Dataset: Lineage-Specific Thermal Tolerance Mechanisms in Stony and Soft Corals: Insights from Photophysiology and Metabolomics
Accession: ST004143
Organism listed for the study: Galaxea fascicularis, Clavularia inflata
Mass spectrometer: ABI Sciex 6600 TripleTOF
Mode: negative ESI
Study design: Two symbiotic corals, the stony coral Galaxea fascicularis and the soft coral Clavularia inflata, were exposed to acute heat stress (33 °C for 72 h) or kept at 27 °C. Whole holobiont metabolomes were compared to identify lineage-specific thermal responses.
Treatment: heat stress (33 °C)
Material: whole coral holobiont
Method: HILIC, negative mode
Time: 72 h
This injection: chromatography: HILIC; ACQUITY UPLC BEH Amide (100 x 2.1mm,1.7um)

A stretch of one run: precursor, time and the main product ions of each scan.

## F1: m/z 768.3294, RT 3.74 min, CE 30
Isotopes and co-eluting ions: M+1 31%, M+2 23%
61.9902:100

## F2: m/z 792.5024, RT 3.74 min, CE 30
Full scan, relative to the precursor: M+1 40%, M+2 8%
792.5161:100

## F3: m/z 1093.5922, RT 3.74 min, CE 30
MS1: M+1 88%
817.3339:29 817.3740:14 835.4072:29 1093.5999:100

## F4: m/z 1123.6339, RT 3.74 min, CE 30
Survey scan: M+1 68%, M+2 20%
795.3996:6 1123.6318:100

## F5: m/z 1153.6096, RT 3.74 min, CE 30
817.4012:18 1093.5453:12 1093.5969:100

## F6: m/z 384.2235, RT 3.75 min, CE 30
59.0153:100

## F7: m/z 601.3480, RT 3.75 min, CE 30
601.3577:100

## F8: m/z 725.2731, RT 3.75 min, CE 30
643.2631:100 643.2806:40

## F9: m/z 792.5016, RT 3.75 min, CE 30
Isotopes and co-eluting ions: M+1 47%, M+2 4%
241.0096:1 792.5023:100

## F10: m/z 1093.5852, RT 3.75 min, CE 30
817.3871:40 835.4052:12 1093.6011:100

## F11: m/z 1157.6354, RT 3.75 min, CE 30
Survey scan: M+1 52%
843.4113:6 1097.5756:5 1097.6251:100 1097.6830:4

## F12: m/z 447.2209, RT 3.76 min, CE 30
61.9890:39 80.9611:35 171.0789:13 280.0476:74 417.2131:100 447.2246:21
